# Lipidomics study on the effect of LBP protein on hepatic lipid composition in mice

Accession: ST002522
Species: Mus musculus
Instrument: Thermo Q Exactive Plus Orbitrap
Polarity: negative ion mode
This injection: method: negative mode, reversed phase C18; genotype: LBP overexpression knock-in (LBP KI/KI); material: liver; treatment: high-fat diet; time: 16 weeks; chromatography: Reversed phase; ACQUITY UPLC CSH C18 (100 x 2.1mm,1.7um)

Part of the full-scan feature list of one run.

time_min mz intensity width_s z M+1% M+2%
0.94 512.2652 3.2e6 6 1 34 -
0.94 247.0570 1.4e6 5 - - -
0.94 305.0451 1.2e6 4 - - -
0.94 609.1862 9.8e5 9 - - -
0.94 360.0690 9.8e5 8 - - -
0.94 296.6148 9.6e5 4 - - -
0.94 254.9797 7.7e5 5 - - -
0.94 540.0521 7.4e5 9 - - -
0.94 465.1000 7.4e5 5 - - -
0.94 683.2206 4.8e5 6 - - -
0.96 215.0308 1.5e8 6 1 6 32
0.96 514.2807 7.0e7 7 1 30 5
0.96 243.0603 3.2e7 6 1 10 -
0.96 549.1637 2.5e7 10 1 19 6
0.96 256.0574 1.4e7 6 1 8 35
0.96 498.2862 9.2e6 7 1 32 -
0.96 368.0744 5.5e6 5 - - -
0.96 221.0647 4.8e6 10 1 10 -
0.96 242.0780 3.6e6 11 - - -
0.96 275.0521 2.6e6 6 - - -
0.96 269.0414 2.2e6 5 - - -
0.96 217.0464 2.1e6 5 - - -
0.96 404.1018 1.6e6 7 - - -
0.96 383.1165 1.4e6 9 - - -
0.96 496.2704 1.3e6 7 - - -
0.96 429.1229 1.0e6 10 - - -
0.96 445.0700 1.0e6 6 - - -
0.96 263.0754 8.3e5 10 - - -
0.96 623.0958 8.3e5 9 - - -
0.96 377.2163 7.8e5 5 - - -
0.96 292.0701 7.3e5 8 - - -
0.96 286.0581 6.0e5 5 - - -
0.96 386.1279 5.3e5 9 - - -
0.98 387.1117 2.4e7 10 1 16 6
0.98 367.1026 2.3e7 6 1 13 -
0.98 341.1064 1.4e7 10 1 17 -
0.98 366.1064 5.8e6 6 - - -
0.98 302.0987 4.1e6 10 - - -
0.98 304.0687 3.6e6 4 - - -
0.98 214.0466 2.7e6 6 - - -
0.98 218.1015 2.6e6 6 - - -
0.98 461.0440 2.0e6 7 - - -
0.98 256.0445 2.0e6 7 - - -
0.98 208.9840 1.9e6 5 - - -
0.98 617.1512 1.4e6 8 1 47 -
0.98 335.0585 1.3e6 9 - - -
0.98 357.0527 1.2e6 3 - - -
0.98 493.1392 1.1e6 6 - - -
0.98 281.0858 1.1e6 9 - - -
0.98 217.1174 7.0e5 3 - - -
1.00 471.0726 5.7e6 10 - - -
1.00 455.0987 3.9e6 7 1 14 -
1.00 289.0657 3.3e6 7 - - -
1.00 211.0804 2.9e6 8 - - -
1.00 298.1121 2.8e6 5 - - -
1.00 277.0716 2.8e6 8 - - -
1.00 293.0469 2.1e6 6 - - -
1.00 308.0964 2.0e6 6 - - -
1.00 225.0596 1.6e6 12 - - -
1.00 328.1049 1.5e6 5 - - -
1.00 598.2422 1.4e6 6 - - -
1.00 351.0324 1.1e6 6 - - -
1.00 582.2688 1.1e6 7 - - -
1.00 323.0961 1.1e6 6 - - -
1.00 325.1227 8.8e5 6 - - -
1.00 219.0126 8.1e5 6 - - -
1.00 202.1066 7.0e5 6 - - -
1.00 425.0675 6.3e5 10 - - -
1.00 312.0931 5.5e5 6 - - -
1.00 207.0492 5.4e5 5 - - -
1.00 289.0519 5.3e5 6 - - -
1.02 269.0859 9.8e7 7 1 10 2
1.02 431.1376 1.9e7 6 1 16 4
1.02 333.0917 6.1e6 7 1 17 -
1.02 310.1122 4.4e6 7 - - -
1.02 633.1253 1.7e6 10 - - -
1.02 299.0961 1.2e6 5 - - -
1.02 283.1013 1.1e6 6 - - -
1.02 271.1013 7.4e5 8 - - -
1.02 371.1170 5.9e5 5 - - -
1.02 499.1248 5.8e5 6 - - -
1.02 555.0341 5.4e5 8 - - -
1.04 263.0389 2.0e6 7 - - -
1.04 239.1271 5.9e5 6 - - -
1.04 230.0627 5.8e5 9 - - -
1.04 301.1117 4.0e5 5 - - -
1.04 303.1024 3.6e5 6 - - -
1.06 242.1742 8.4e5 9 - - -
1.06 515.0983 5.8e5 13 1 27 -
1.06 257.0737 4.1e5 13 - - -
1.08 201.0362 6.9e6 12 1 9 -
1.08 348.8932 3.9e5 12 - - -
1.08 408.8933 3.6e5 20 - - -
1.08 392.9195 2.8e5 23 - - -
1.10 217.0100 2.3e6 19 1 9 6
1.10 364.8671 4.2e5 20 - - -
1.10 324.9323 3.4e5 20 - - -
1.10 308.9584 3.3e5 17 - - -
1.10 560.8414 2.9e5 16 - - -
1.10 264.9326 2.8e5 20 - - -
